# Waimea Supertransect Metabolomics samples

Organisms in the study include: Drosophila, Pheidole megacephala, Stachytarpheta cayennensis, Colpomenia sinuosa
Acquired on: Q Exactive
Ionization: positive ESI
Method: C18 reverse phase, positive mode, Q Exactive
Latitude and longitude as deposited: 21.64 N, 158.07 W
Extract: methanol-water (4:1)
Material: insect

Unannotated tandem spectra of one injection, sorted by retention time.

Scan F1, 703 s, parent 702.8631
90.9772:375 158.9642:481 226.9517:999 294.9390:44 362.9263:163 430.9142:37

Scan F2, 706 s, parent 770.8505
90.9772:328 158.9642:443 226.9516:999 294.9396:40 362.9265:181 430.9142:79

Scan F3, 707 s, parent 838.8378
90.9772:286 158.9641:450 226.9516:999 294.9394:36 362.9263:225 430.9143:166

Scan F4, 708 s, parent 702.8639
90.9772:408 148.9256:22 158.9642:492 226.9516:999 294.9391:46 362.9262:180 430.9160:45

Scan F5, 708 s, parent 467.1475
98.9692:12 125.9361:171 126.9436:27 156.8693:11 196.0110:125 203.0161:11 219.8638:11 322.3447:12 387.1909:392 404.9971:12 449.1371:31 467.1477:999

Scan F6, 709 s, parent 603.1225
148.9257:999 195.0031:30 216.9129:35 387.1904:40 467.1476:129 489.1297:361 557.1171:45

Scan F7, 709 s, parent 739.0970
90.9772:132 148.9257:999 158.9643:88 216.9134:23 226.9519:59 284.8998:25 467.1462:21 489.1297:393 557.1166:143 625.1031:168

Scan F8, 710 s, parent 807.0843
90.9772:37 148.9257:999 158.9646:24 216.9134:29 284.9000:29 489.1296:348 557.1182:103 625.1045:170

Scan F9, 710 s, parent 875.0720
90.9776:49 148.9257:999 158.9648:37 216.9143:38 226.9524:44 284.9026:27 489.1291:402 557.1168:113 562.9113:21 625.1044:278 693.0923:44 719.5217:21 761.0871:25 810.1711:21 862.2817:21

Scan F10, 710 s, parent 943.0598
90.9774:33 148.9257:999 158.9641:41 176.2125:29 216.9137:39 226.9509:43 289.7870:37 489.1295:368 522.4073:34 557.1172:106 625.1027:287 693.0895:64 837.6553:34

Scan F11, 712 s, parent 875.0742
90.9772:74 148.9257:999 158.9644:29 195.0029:23 216.9132:32 226.9521:58 284.8995:20 309.1326:24 489.1300:386 557.1174:81 625.1052:254 693.0886:36

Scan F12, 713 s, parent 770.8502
90.9772:378 148.9266:60 158.9642:501 166.9052:24 226.9516:999 244.1055:20 337.7938:23 362.9269:211 430.9149:123 438.4272:21

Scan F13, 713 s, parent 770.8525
90.9772:347 148.9260:51 158.9641:453 226.9516:999 294.9396:35 309.1214:22 362.9271:155 430.9127:90 489.1335:26

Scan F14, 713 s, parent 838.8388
90.9772:298 148.9255:67 158.9642:385 226.9516:999 294.9403:41 309.1325:26 362.9263:211 364.3122:22 430.9146:167

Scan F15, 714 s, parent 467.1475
125.9360:141 126.9444:20 196.0108:131 275.9673:9 317.1520:8 369.1808:10 387.1911:400 442.4359:8 449.1364:30 467.1478:999

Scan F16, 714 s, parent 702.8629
90.9772:387 158.9641:491 226.9515:999 294.9386:32 362.9268:160 430.9125:38

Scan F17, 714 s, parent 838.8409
90.9772:314 148.9258:44 158.9642:445 226.9515:999 294.9404:47 309.1325:20 362.9259:206 423.9037:20 430.9131:179 489.1343:28

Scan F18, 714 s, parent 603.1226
148.9257:999 195.0035:25 216.9136:32 387.1898:45 467.1477:138 489.1298:391 557.1174:53

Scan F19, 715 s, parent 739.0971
90.9772:154 148.9257:999 158.9643:87 216.9138:31 226.9514:62 284.9013:30 467.1469:23 489.1298:438 557.1163:157 625.1027:172

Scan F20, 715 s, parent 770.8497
90.9772:369 158.9642:464 226.9516:999 294.9390:49 362.9264:173 430.9140:83

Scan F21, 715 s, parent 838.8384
90.9772:311 158.9642:437 226.9516:999 294.9385:43 362.9266:222 430.9138:144

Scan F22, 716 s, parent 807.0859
148.9258:999 158.9640:58 231.7776:35 306.2127:41 489.1300:387 557.1168:124 594.6135:56 625.1024:185 652.0760:44 764.3444:48

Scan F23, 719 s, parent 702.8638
90.9772:438 158.9642:504 226.9516:999 294.9389:42 362.9265:167 430.9152:46

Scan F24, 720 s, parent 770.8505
90.9772:352 158.9642:476 226.9517:999 294.9396:36 362.9264:190 430.9138:97

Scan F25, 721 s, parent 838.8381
90.9772:326 158.9642:470 226.9516:999 294.9389:38 362.9263:201 430.9136:172

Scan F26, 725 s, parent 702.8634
90.9772:378 158.9642:480 226.9517:999 294.9398:40 362.9263:162 430.9146:38

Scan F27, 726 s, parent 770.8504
90.9772:364 158.9642:480 226.9516:999 294.9383:33 362.9266:179 430.9144:82

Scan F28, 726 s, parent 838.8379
90.9772:299 158.9642:460 226.9516:999 294.9393:50 362.9261:229 430.9135:176

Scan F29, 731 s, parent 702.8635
90.9772:405 158.9642:513 226.9516:999 294.9388:40 362.9264:167 430.9139:37

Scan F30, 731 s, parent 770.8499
90.9772:372 158.9642:482 226.9516:999 294.9391:39 362.9261:198 430.9140:87

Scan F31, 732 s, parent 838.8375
90.9772:299 158.9641:453 226.9515:999 294.9383:44 362.9265:214 430.9134:180

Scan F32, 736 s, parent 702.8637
90.9772:402 158.9643:496 226.9517:999 294.9393:45 362.9266:155 430.9133:37

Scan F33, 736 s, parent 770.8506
90.9772:386 158.9642:464 226.9516:999 294.9391:32 362.9266:192 430.9144:93

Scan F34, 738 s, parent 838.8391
90.9772:318 158.9642:407 226.9516:999 294.9384:42 362.9262:208 430.9141:151

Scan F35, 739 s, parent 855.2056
90.8868:47 90.9773:187 107.9676:68 129.9391:58 138.9767:54 147.1933:57 158.9643:296 226.9519:587 243.9408:130 362.9275:67 447.9028:82 699.4016:63 765.2609:57 831.5446:65 855.2046:999

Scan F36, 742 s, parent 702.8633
90.9772:376 158.9642:527 226.9516:999 294.9391:48 362.9265:183 430.9138:41

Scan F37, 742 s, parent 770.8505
90.9773:382 158.9642:481 226.9516:999 294.9388:43 362.9263:191 430.9139:87

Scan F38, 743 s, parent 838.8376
90.9772:300 158.9642:445 226.9517:999 294.9394:48 362.9263:208 430.9140:154

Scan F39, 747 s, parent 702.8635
90.9772:407 158.9642:523 226.9515:999 294.9389:34 362.9263:158 430.9138:44

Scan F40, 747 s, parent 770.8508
90.9772:401 158.9642:473 226.9516:999 294.9390:42 362.9264:179 430.9132:85

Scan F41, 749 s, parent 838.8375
90.9772:292 158.9642:448 226.9516:999 294.9393:46 362.9264:190 430.9141:167 498.9015:20

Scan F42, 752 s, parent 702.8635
90.9772:393 158.9642:474 226.9516:999 294.9385:42 362.9262:165 430.9140:46

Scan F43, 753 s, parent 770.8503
90.9772:351 158.9641:506 226.9515:999 294.9397:36 362.9265:190 430.9139:93

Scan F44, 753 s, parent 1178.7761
90.9772:249 132.0276:33 158.9642:426 167.8639:28 206.7609:35 226.9515:999 226.9731:56 362.9264:146 403.3115:37 404.3394:31 430.9125:151 438.8098:35 498.8986:73 533.1611:40 1049.7157:41

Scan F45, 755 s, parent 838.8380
90.9772:310 158.9642:413 226.9516:999 294.9390:45 362.9265:207 430.9136:150

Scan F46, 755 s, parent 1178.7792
90.9771:245 158.9643:422 226.9518:999 299.0862:34 333.8128:37 362.9241:200 430.9122:228 448.9148:37

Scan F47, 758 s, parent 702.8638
90.9772:401 158.9642:512 226.9516:999 294.9394:44 362.9264:160 430.9146:39

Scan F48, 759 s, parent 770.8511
90.9772:359 158.9642:465 226.9517:999 294.9391:33 362.9266:176 430.9137:84

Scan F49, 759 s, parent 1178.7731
90.8816:28 90.9772:293 120.0548:30 158.9645:420 180.0249:26 211.9041:32 226.9517:999 226.9732:53 294.9415:51 314.3192:30 362.9259:194 430.9157:167 498.8979:56 566.8891:59 740.7071:32

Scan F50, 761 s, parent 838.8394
90.9772:278 158.9642:437 226.9516:999 294.9395:54 362.9265:217 430.9136:180 498.9006:20

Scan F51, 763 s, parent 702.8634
90.9772:380 158.9642:491 226.9517:999 294.9393:47 362.9265:156 430.9139:47

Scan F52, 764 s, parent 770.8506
90.9772:365 158.9642:507 226.9516:999 294.9381:42 362.9265:197 430.9140:85

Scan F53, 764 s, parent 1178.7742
90.9773:233 158.9643:445 186.8361:38 186.8834:34 221.1089:32 226.9516:999 336.1864:31 362.9258:164 430.9173:165 479.0588:34 498.8970:35

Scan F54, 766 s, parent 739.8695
195.9703:578 217.9534:78 225.8238:69 235.9633:235 263.9579:999 285.9396:503 303.9513:395 331.9456:611 353.9266:493 371.9375:122 399.9322:266 421.9132:366 489.9036:170 507.9182:84 557.8911:108 645.8166:75

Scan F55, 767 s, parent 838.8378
90.9772:299 158.9642:408 226.9516:999 294.9388:48 362.9261:212 430.9138:159

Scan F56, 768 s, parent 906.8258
90.9772:309 158.9643:417 226.9516:999 294.9399:29 362.9264:203 430.9142:174 498.9016:24

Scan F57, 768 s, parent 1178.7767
90.9773:212 101.0457:31 158.9643:342 226.9516:999 310.3811:30 355.4067:30 362.9263:172 398.9792:31 430.9141:193 566.8936:40

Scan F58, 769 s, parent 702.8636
90.9772:379 158.9642:523 226.9516:999 294.9388:42 362.9263:170 430.9129:46

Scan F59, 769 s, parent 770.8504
90.9772:373 158.9642:477 226.9517:999 294.9395:44 362.9265:195 430.9139:91

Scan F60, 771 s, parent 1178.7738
90.9773:220 105.1430:34 158.9640:389 209.2676:33 226.9291:60 226.9516:999 226.9732:56 294.9379:36 362.9268:213 418.9271:32 423.7892:34 430.9154:169 498.8961:36 566.8802:48 591.1569:31 854.2843:34 944.3249:40 1026.5586:37
